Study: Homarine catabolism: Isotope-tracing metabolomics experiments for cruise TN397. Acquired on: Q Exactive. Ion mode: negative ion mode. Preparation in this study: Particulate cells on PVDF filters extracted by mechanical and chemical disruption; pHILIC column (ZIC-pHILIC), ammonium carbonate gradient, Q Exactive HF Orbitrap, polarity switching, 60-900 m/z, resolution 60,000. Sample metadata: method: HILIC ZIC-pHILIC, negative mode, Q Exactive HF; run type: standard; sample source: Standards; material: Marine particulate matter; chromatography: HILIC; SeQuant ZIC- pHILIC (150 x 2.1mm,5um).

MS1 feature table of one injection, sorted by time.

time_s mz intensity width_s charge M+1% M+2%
500 176.0572 4.1e4 6 - - -
501 136.0508 4.8e5 52 - - -
501 119.0242 1.0e5 11 - - -
501 61.0169 9.2e4 22 - - -
501 158.0717 7.4e4 14 - - -
501 164.0460 7.3e4 35 - - -
501 109.0510 5.7e4 11 - - -
501 151.0507 5.0e4 8 - - -
501 116.0244 1.4e5 20 - - -
501 264.1094 1.0e5 16 - - -
501 173.0463 9.0e4 24 - - -
501 289.0560 7.9e4 18 - - -
501 84.0444 7.4e4 32 - - -
501 114.9353 5.5e4 19 - - -
501 96.0445 4.3e4 15 - - -
502 141.0549 7.0e4 27 - - -
502 268.0705 4.8e4 16 - - -
503 105.0448 5.0e5 10 - - -
503 122.0350 3.1e5 5 - - -
503 121.0398 1.8e5 27 - - -
503 135.0555 1.3e5 21 - - -
503 216.0891 1.2e5 21 - - -
503 190.0731 1.2e5 35 - - -
503 133.0591 1.1e5 6 - - -
503 200.0939 1.0e5 12 - - -
503 174.0668 9.2e4 13 - - -
503 210.0784 8.7e4 12 - - -
503 95.0604 8.5e4 28 - - -
503 79.0290 7.6e4 28 - - -
503 213.0897 7.4e4 7 - - -
503 178.0618 7.4e4 22 - - -
503 179.0570 6.9e4 11 - - -
503 147.0305 6.8e4 7 - - -
503 239.1402 6.1e4 32 - - -
503 155.0355 5.3e4 8 - - -
503 151.0393 4.1e4 17 - - -
504 185.0827 8.2e4 18 - - -
505 84.0192 1.3e5 18 - - -
505 139.0505 9.1e4 10 - - -
505 107.0370 7.9e4 7 - - -
505 123.0667 7.8e4 32 - - -
505 148.0622 7.4e4 12 - - -
505 115.0503 6.1e4 10 - - -
507 154.9467 2.3e5 19 - - -
507 194.9056 1.4e5 24 - - -
508 97.0648 8.9e4 23 - - -
509 185.0454 9.2e4 30 - - -
510 214.0815 1.1e5 8 - - -
510 174.9542 7.5e4 10 - - -
510 115.0027 5.5e4 47 - - -
510 103.9979 4.7e4 18 - - -
510 154.0503 4.2e4 11 - - -
510 228.0698 4.2e4 13 - - -
510 79.9563 4.2e4 8 - - -
511 78.9177 4.4e5 4 - - -
511 136.0396 2.6e5 7 - - -
511 173.9570 8.1e4 16 - - -
512 337.9066 7.6e4 28 - - -
512 61.0046 7.2e4 14 - - -
512 113.0233 5.0e4 6 - - -
512 194.9395 4.9e4 9 - - -
513 105.0448 3.6e5 5 - - -
513 98.9657 4.9e4 24 - - -
514 61.0016 3.7e5 6 - - -
515 200.0310 4.9e4 6 - - -
516 243.1000 5.3e4 7 - - -
517 84.0273 5.2e4 13 - - -
517 284.2680 4.9e4 57 - - -
517 137.0541 4.0e4 11 - - -
518 216.9618 8.3e4 10 - - -
518 109.0509 6.1e4 6 - - -
518 179.0568 5.8e4 8 - - -
519 125.0347 1.5e5 14 - - -
519 182.8245 7.2e4 6 - - -
519 180.8416 7.0e4 8 - - -
519 138.0301 4.7e4 8 - - -
520 142.9164 4.7e5 12 - - -
520 140.9184 4.6e5 12 - - -
520 61.0271 8.6e4 11 - - -
521 254.8823 2.0e5 13 - - -
521 119.0605 1.2e5 4 - - -
521 218.9597 8.5e4 8 - - -
521 178.8437 7.0e4 7 - - -
521 114.9346 5.3e4 5 - - -
522 114.0551 4.2e4 20 - - -
522 130.0864 4.1e4 19 - - -
523 252.8844 1.6e5 13 - - -
523 214.0804 9.2e4 16 - - -
524 199.1702 7.0e4 39 - - -
524 213.0738 1.1e5 24 - - -
525 107.0492 4.0e4 12 - - -
526 174.0779 9.4e4 10 - - -
526 188.0573 6.7e4 5 - - -
526 117.0449 5.4e4 5 - - -
526 134.0464 4.8e4 21 - - -
526 211.0736 4.7e4 10 - - -
526 151.0505 4.5e4 9 - - -
527 130.0401 4.9e5 8 - - -
527 122.0350 4.1e5 5 - - -
527 66.0085 3.2e5 5 - - -
527 173.0827 2.0e5 10 - - -
527 138.0665 1.9e5 20 - - -
527 76.9869 1.8e5 5 - - -
527 177.0777 1.8e5 9 - - -
527 198.0783 1.7e5 6 - - -
527 116.0244 1.5e5 9 - - -
527 160.0510 1.4e5 6 - - -
527 138.0301 7.5e4 18 - - -
527 61.0267 7.4e4 8 - - -
527 188.0933 7.4e4 15 - - -
527 151.0618 6.7e4 18 - - -
527 94.0036 6.6e4 8 - - -
527 112.0394 6.0e4 4 - - -
527 191.0570 5.0e4 28 - - -
528 105.0448 5.1e5 28 - - -
528 118.0401 5.1e5 8 - - -
528 171.0670 4.5e5 6 - - -
528 157.0513 3.9e5 8 - - -
528 90.0087 3.2e5 6 - - -
528 146.0716 3.2e5 6 - - -
528 175.0620 2.6e5 18 - - -
528 162.0667 2.6e5 10 - - -
528 172.0623 2.3e5 5 - - -
528 135.0668 1.9e5 8 - - -
528 202.0732 1.8e5 6 - - -
528 160.0621 1.5e5 5 - - -
528 158.0464 1.4e5 6 - - -
528 225.0892 1.3e5 7 - - -
528 184.0625 1.3e5 6 - - -
528 201.0779 1.2e5 6 - - -
528 185.0829 1.1e5 7 - - -
528 94.0400 1.1e5 7 - - -
528 191.0934 1.1e5 7 - - -
528 210.0784 1.0e5 6 - - -
528 183.0671 9.9e4 16 - - -
528 164.0459 9.1e4 17 - - -
528 158.0716 9.1e4 27 - - -
528 179.0569 8.5e4 11 - - -
528 228.0888 8.4e4 18 - - -
528 164.0823 7.9e4 18 - - -
528 204.0887 7.1e4 16 - - -
528 142.0402 6.6e4 27 - - -
528 150.0301 6.5e4 28 - - -
528 178.0617 6.4e4 12 - - -
528 109.0509 6.1e4 6 - - -
528 143.0352 6.0e4 7 - - -
528 137.0460 5.9e4 8 - - -
528 174.0667 5.8e4 13 - - -
528 180.0773 5.2e4 12 - - -
528 169.0515 5.2e4 7 - - -
528 230.1049 4.8e4 7 - - -
528 159.0303 4.5e4 10 - - -
529 96.9590 4.1e4 20 - - -
530 102.0550 3.2e5 21 - - -
531 122.0350 2.1e5 9 - - -
531 206.0466 5.1e4 24 - - -
531 131.0435 4.2e4 12 - - -
532 235.9536 8.4e4 17 - - -
532 235.1214 5.9e4 11 - - -
532 195.9055 4.3e4 16 - - -
533 61.0271 9.7e4 29 - - -
533 91.0390 5.2e4 19 - - -
533 77.9685 4.8e4 16 - - -
533 194.9395 4.6e4 18 - - -
533 99.0440 4.4e4 22 - - -
534 273.0984 8.4e4 18 - - -
535 232.9246 4.2e4 12 - - -
535 154.0866 4.6e4 16 - - -
535 208.9343 4.3e4 12 - - -
536 61.0041 9.2e4 10 - - -
536 140.9648 5.2e4 29 - - -
538 84.0273 6.2e4 11 - - -
538 148.0622 4.7e4 10 - - -
539 263.1139 4.1e4 5 - - -
540 122.0350 3.1e5 7 - - -
540 108.0193 2.0e5 7 - - -
540 239.1401 6.7e4 35 - - -
540 112.0393 6.2e4 9 - - -
540 79.0290 5.8e4 10 - - -
540 120.0194 5.4e4 7 - - -
540 114.9337 5.1e4 23 - - -
540 228.0889 4.4e4 7 - - -
540 154.0614 4.4e4 8 - - -
540 94.0036 4.2e4 6 - - -
541 87.0441 3.4e5 67 - - -
541 337.9065 6.7e4 31 - - -
541 122.0713 4.7e4 6 - - -
542 61.0107 4.4e4 9 - - -
543 61.0035 7.4e4 7 - - -
543 82.9599 7.3e4 100 - - -
543 78.9657 5.5e4 29 - - -
543 157.0115 4.9e4 19 - - -
544 210.0594 1.0e5 23 - - -
544 114.9342 6.1e4 46 - - -
545 290.0969 7.7e4 17 - - -
546 228.0698 4.9e4 33 - - -
546 116.5486 7.9e4 16 - - -
547 158.0816 4.4e4 9 - - -
548 235.1214 5.0e4 19 - - -
548 115.0027 4.6e4 15 - - -
